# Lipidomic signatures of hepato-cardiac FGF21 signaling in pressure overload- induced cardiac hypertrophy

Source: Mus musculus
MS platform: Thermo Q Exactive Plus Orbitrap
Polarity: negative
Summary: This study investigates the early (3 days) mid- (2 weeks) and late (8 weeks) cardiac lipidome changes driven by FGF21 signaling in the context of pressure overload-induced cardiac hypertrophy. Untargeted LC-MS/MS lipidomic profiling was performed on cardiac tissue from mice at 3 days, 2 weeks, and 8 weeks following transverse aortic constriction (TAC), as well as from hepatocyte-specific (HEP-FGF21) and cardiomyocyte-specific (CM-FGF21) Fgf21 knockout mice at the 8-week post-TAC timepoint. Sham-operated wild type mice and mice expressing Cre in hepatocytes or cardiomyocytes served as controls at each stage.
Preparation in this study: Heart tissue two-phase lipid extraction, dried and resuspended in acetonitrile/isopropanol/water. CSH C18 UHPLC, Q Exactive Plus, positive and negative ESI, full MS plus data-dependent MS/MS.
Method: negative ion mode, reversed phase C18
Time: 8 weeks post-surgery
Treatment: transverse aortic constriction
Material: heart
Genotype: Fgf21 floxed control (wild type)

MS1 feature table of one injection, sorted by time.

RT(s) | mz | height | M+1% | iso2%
885 | 203.877 | 1.9e5 | - | -
885 | 211.846 | 1.8e5 | - | -
885 | 181.856 | 1.7e5 | - | -
885 | 212.845 | 1.5e5 | - | -
885 | 178.855 | 1.4e5 | - | -
885 | 239.868 | 1.1e5 | - | -
885 | 1419.935 | 9.5e4 | - | -
885 | 213.846 | 9.0e4 | - | -
885 | 216.848 | 8.8e4 | - | -
885 | 155.864 | 8.8e4 | - | -
885 | 233.869 | 7.7e4 | - | -
885 | 593.044 | 7.5e4 | - | -
887 | 158.892 | 3.0e5 | - | -
887 | 1469.951 | 9.3e4 | 112 | -
887 | 413.026 | 7.9e4 | - | -
887 | 451.003 | 5.9e4 | - | -
888 | 150.888 | 1.7e5 | - | -
888 | 447.028 | 8.1e4 | - | -
888 | 479.034 | 7.5e4 | - | -
888 | 319.002 | 7.2e4 | - | -
888 | 483.046 | 6.3e4 | - | -
888 | 595.023 | 6.3e4 | - | -
888 | 627.029 | 6.1e4 | - | -
889 | 725.642 | 2.2e5 | - | -
889 | 860.592 | 1.4e5 | 41 | -
889 | 601.031 | 6.8e4 | - | -
889 | 844.597 | 5.7e4 | - | -
889 | 367.004 | 9.0e4 | - | -
889 | 527.035 | 7.3e4 | - | -
889 | 577.032 | 7.3e4 | - | -
889 | 509.044 | 6.5e4 | - | -
889 | 301.012 | 5.9e4 | - | -
889 | 312.168 | 5.8e4 | - | -
890 | 747.480 | 2.2e5 | 102 | -
890 | 541.051 | 7.0e4 | - | -
890 | 317.006 | 7.0e4 | - | -
890 | 307.002 | 6.6e4 | - | -
890 | 541.031 | 6.1e4 | - | -
890 | 599.035 | 5.9e4 | - | -
891 | 230.988 | 6.8e4 | - | -
891 | 589.032 | 6.5e4 | - | -
891 | 661.032 | 6.4e4 | - | -
892 | 463.023 | 7.8e4 | - | -
892 | 673.052 | 6.3e4 | - | -
892 | 1032.802 | 6.1e4 | - | -
892 | 429.037 | 5.9e4 | - | -
892 | 399.011 | 5.7e4 | - | -
892 | 152.885 | 7.6e4 | - | -
892 | 397.031 | 6.4e4 | - | -
892 | 557.025 | 5.8e4 | - | -
893 | 859.589 | 2.2e5 | - | -
894 | 208.848 | 1.7e5 | - | -
894 | 591.048 | 6.6e4 | - | -
894 | 839.620 | 6.5e4 | - | -
894 | 449.024 | 5.9e4 | - | -
894 | 539.035 | 5.7e4 | - | -
894 | 742.632 | 9.6e4 | 37 | -
894 | 161.888 | 6.1e4 | - | -
895 | 244.897 | 2.1e5 | - | -
895 | 198.903 | 9.6e4 | - | -
895 | 217.878 | 8.8e4 | - | -
895 | 247.892 | 6.7e4 | - | -
895 | 281.006 | 6.1e4 | - | -
895 | 477.018 | 5.7e4 | - | -
896 | 401.043 | 6.2e4 | - | -
896 | 229.009 | 9.5e4 | - | -
896 | 176.997 | 6.7e4 | - | -
897 | 843.593 | 9.4e4 | - | -
897 | 1395.934 | 8.5e4 | 96 | -
897 | 1040.806 | 6.7e4 | 61 | -
897 | 603.048 | 5.8e4 | - | -
898 | 212.997 | 7.6e4 | - | -
898 | 445.032 | 6.4e4 | - | -
898 | 245.004 | 6.1e4 | - | -
898 | 481.013 | 5.9e4 | - | -
898 | 391.003 | 5.9e4 | - | -
900 | 481.333 | 5.7e4 | - | -
901 | 729.616 | 3.4e5 | 49 | 16
901 | 725.642 | 2.9e5 | 49 | -
901 | 473.283 | 2.3e5 | 31 | -
901 | 1027.867 | 1.1e5 | 76 | -
901 | 701.585 | 5.7e4 | 65 | -
902 | 1469.947 | 2.6e5 | 84 | -
903 | 722.668 | 1.6e5 | - | -
903 | 709.647 | 7.7e4 | - | -
903 | 603.029 | 5.8e4 | - | -
904 | 178.858 | 1.9e5 | - | -
904 | 431.033 | 7.1e4 | - | -
904 | 477.038 | 6.5e4 | - | -
904 | 582.530 | 6.5e4 | - | -
904 | 255.006 | 6.0e4 | - | -
904 | 275.140 | 7.1e4 | - | -
905 | 212.997 | 8.6e4 | - | -
905 | 397.031 | 7.3e4 | - | -
905 | 736.488 | 7.0e4 | 141 | -
905 | 531.010 | 6.8e4 | - | -
905 | 625.050 | 6.7e4 | - | -
905 | 629.025 | 6.7e4 | - | -
905 | 187.941 | 6.4e4 | - | -
905 | 831.459 | 5.8e4 | - | -
906 | 495.029 | 8.1e4 | - | -
906 | 363.029 | 6.8e4 | - | -
906 | 525.056 | 6.0e4 | - | -
906 | 1497.981 | 3.6e5 | 81 | -
906 | 158.892 | 1.8e5 | - | -
906 | 573.020 | 5.8e4 | - | -
907 | 210.848 | 1.7e5 | - | -
907 | 230.987 | 8.8e4 | - | -
907 | 485.025 | 7.4e4 | - | -
907 | 547.022 | 7.1e4 | - | -
907 | 299.149 | 6.9e4 | - | -
907 | 381.232 | 6.0e4 | - | -
908 | 236.995 | 8.6e4 | - | -
908 | 659.036 | 8.0e4 | - | -
908 | 555.029 | 5.9e4 | - | -
908 | 523.040 | 5.7e4 | - | -
908 | 154.991 | 7.8e4 | - | -
908 | 268.986 | 7.7e4 | - | -
908 | 839.620 | 7.4e4 | - | -
908 | 245.004 | 7.1e4 | - | -
908 | 271.021 | 5.9e4 | - | -
909 | 164.888 | 7.7e4 | - | -
909 | 609.039 | 7.5e4 | - | -
909 | 152.885 | 7.5e4 | - | -
909 | 1435.967 | 6.6e4 | 120 | -
909 | 565.012 | 6.3e4 | - | -
909 | 521.044 | 5.7e4 | - | -
910 | 859.589 | 1.9e5 | - | -
910 | 843.593 | 9.5e4 | - | -
910 | 675.048 | 6.3e4 | - | -
910 | 258.901 | 6.1e4 | - | -
910 | 669.039 | 5.9e4 | - | -
910 | 639.066 | 5.8e4 | - | -
911 | 176.858 | 2.8e5 | - | -
911 | 160.885 | 1.5e5 | - | -
912 | 673.482 | 6.6e4 | - | -
912 | 199.850 | 9.6e4 | - | -
912 | 218.877 | 8.3e4 | - | -
912 | 216.848 | 8.1e4 | - | -
912 | 203.877 | 7.6e4 | - | -
912 | 224.996 | 6.7e4 | - | -
913 | 158.892 | 2.6e5 | - | -
913 | 244.897 | 2.3e5 | - | -
913 | 192.889 | 2.1e5 | - | -
913 | 207.878 | 1.9e5 | - | -
913 | 205.877 | 1.4e5 | - | -
913 | 198.903 | 8.3e4 | - | -
913 | 197.807 | 7.7e4 | - | -
913 | 367.020 | 7.4e4 | - | -
913 | 217.878 | 7.1e4 | - | -
913 | 161.888 | 6.8e4 | - | -
913 | 195.810 | 6.3e4 | - | -
913 | 1398.952 | 6.2e4 | - | -
913 | 335.857 | 6.0e4 | - | -
913 | 247.892 | 6.0e4 | - | -
914 | 860.592 | 1.2e5 | - | -
915 | 1423.966 | 1.9e5 | - | -
915 | 1425.973 | 7.6e4 | - | -
915 | 162.887 | 6.6e4 | - | -
915 | 421.012 | 6.9e4 | - | -
915 | 635.054 | 6.1e4 | - | -
916 | 399.011 | 8.5e4 | - | -
917 | 1424.969 | 1.8e5 | - | -
917 | 1471.964 | 1.5e5 | 105 | -
917 | 463.023 | 7.6e4 | - | -
917 | 433.049 | 6.1e4 | - | -
917 | 557.026 | 5.9e4 | - | -
917 | 587.036 | 5.8e4 | - | -
917 | 619.042 | 5.7e4 | - | -
917 | 262.995 | 9.2e4 | - | -
917 | 513.019 | 9.0e4 | - | -
917 | 349.013 | 7.6e4 | - | -
917 | 509.044 | 7.3e4 | - | -
917 | 563.016 | 7.1e4 | - | -
917 | 445.032 | 6.8e4 | - | -
917 | 649.033 | 6.3e4 | - | -
917 | 621.038 | 5.9e4 | - | -
917 | 549.038 | 5.8e4 | - | -
918 | 724.487 | 1.6e5 | 90 | -
918 | 381.020 | 8.4e4 | - | -
918 | 230.988 | 6.4e4 | - | -
918 | 317.007 | 5.8e4 | - | -
918 | 358.996 | 6.2e4 | - | -
918 | 639.029 | 5.9e4 | - | -
919 | 487.021 | 7.8e4 | - | -
919 | 545.026 | 6.9e4 | - | -
919 | 169.007 | 6.6e4 | - | -
919 | 286.141 | 6.5e4 | - | -
919 | 507.028 | 6.0e4 | - | -
919 | 397.227 | 6.0e4 | - | -
919 | 162.887 | 5.7e4 | - | -
920 | 519.027 | 7.8e4 | - | -
920 | 607.023 | 7.1e4 | - | -
920 | 413.006 | 6.9e4 | - | -
920 | 279.006 | 6.8e4 | - | -
920 | 158.892 | 1.9e5 | - | -
920 | 355.020 | 1.4e5 | - | -
920 | 373.011 | 1.2e5 | - | -
920 | 691.042 | 6.6e4 | - | -
920 | 295.001 | 6.5e4 | - | -
